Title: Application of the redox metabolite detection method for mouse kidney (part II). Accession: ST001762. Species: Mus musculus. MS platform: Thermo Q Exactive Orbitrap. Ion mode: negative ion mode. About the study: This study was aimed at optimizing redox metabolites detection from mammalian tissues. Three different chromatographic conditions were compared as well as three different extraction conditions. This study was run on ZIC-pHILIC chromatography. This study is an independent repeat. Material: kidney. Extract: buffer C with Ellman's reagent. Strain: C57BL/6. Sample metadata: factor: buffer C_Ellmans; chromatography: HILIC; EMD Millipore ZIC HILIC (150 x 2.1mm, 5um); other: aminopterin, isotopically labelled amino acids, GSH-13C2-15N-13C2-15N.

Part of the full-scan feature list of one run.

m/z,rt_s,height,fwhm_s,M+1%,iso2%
115.076,147,5.5e6,4,8,-
204.067,147,4.6e6,6,10,-
385.035,147,3.3e6,4,17,2
149.036,147,3.2e6,7,-,-
461.041,147,2.5e6,4,22,-
312.996,147,2.2e6,5,10,11
279.992,147,2.2e6,5,13,4
428.112,147,2.0e6,4,21,22
763.566,147,1.8e6,56,53,20
107.061,147,1.6e6,6,-,-
344.036,147,1.5e6,6,2,-
161.036,147,1.1e6,7,-,-
172.991,152,3.1e6,12,7,4
147.020,156,2.2e6,21,-,-
381.981,158,6.2e6,13,15,-
210.023,164,1.5e6,15,10,-
192.067,164,1.3e6,22,13,-
94.981,167,7.6e6,19,-,-
158.082,167,1.3e6,22,10,-
91.022,167,1.2e6,110,-,-
170.001,168,4.6e6,15,9,33
147.020,168,2.3e6,13,-,-
144.030,172,1.9e6,7,-,-
188.986,172,1.2e6,12,-,-
204.051,174,1.0e6,15,-,-
246.992,175,1.2e6,10,-,-
144.030,178,2.1e6,12,-,-
178.051,180,2.7e6,18,-,-
446.971,184,1.4e7,47,18,8
178.992,184,7.7e7,75,7,5
148.994,184,5.4e7,76,8,4
120.999,184,1.7e7,44,7,-
193.008,184,9.8e6,75,10,5
94.981,184,8.6e6,18,-,-
381.970,184,4.4e6,19,17,9
135.056,184,2.5e6,13,-,-
147.020,184,2.4e6,40,-,-
161.989,184,1.5e6,75,11,-
222.982,186,1.7e7,63,9,1
290.979,186,1.2e6,17,14,8
197.987,187,5.6e6,29,9,5
154.963,189,1.9e6,7,-,-
117.056,192,1.8e6,16,-,-
121.041,193,7.7e6,12,6,-
367.971,193,1.2e6,16,-,-
126.968,194,2.7e6,7,-,-
365.975,196,1.4e7,17,14,2
410.960,196,6.8e6,16,18,-
458.909,196,4.8e6,20,16,-
319.969,196,2.6e6,16,15,10
274.984,197,4.7e6,19,-,-
110.991,197,4.0e6,7,-,-
107.991,197,2.7e6,7,-,-
150.986,199,9.7e5,19,-,-
124.994,200,2.6e6,7,-,-
144.067,200,2.5e6,17,-,-
94.981,202,8.0e6,29,-,-
110.991,202,6.7e6,6,-,-
170.010,202,5.5e6,17,8,-
136.004,203,1.3e6,23,-,-
134.047,203,1.2e6,17,-,-
426.937,206,1.4e8,19,16,12
228.951,206,2.2e7,28,-,-
292.964,206,2.3e6,17,11,-
338.958,206,1.7e6,13,11,14
268.046,206,1.4e6,16,11,-
142.963,206,1.3e6,17,-,-
154.963,208,2.2e7,25,7,9
138.986,208,2.2e7,4,-,-
122.991,208,1.6e7,10,-,-
126.968,208,8.3e6,16,-,-
128.964,208,9.9e5,13,-,-
184.961,209,8.2e7,23,6,9
212.965,209,2.7e6,17,-,-
139.989,210,3.9e6,6,-,-
822.913,210,1.8e6,13,-,-
289.954,210,1.7e6,23,-,-
185.960,210,1.4e6,17,-,-
229.954,212,1.9e6,10,-,-
230.947,213,2.4e6,18,-,-
156.959,213,2.1e6,9,-,-
395.000,215,1.9e6,4,-,-
153.988,215,1.2e6,7,-,-
197.982,216,1.6e6,6,-,-
82.996,219,2.5e6,22,-,-
812.923,219,1.4e6,13,-,-
309.984,219,9.7e5,3,-,-
258.012,221,1.7e6,6,-,-
106.996,221,1.6e6,7,-,-
233.977,221,1.3e6,3,-,-
257.959,222,1.1e6,12,-,-
122.991,222,5.4e7,10,-,-
198.002,222,2.2e6,7,-,-
257.963,224,4.5e6,6,-,-
257.870,224,2.1e6,10,-,-
134.007,225,2.6e6,6,-,-
321.985,225,1.9e6,7,-,-
173.007,225,1.8e6,9,-,-
308.990,225,1.4e6,9,-,-
286.971,225,1.1e6,6,-,-
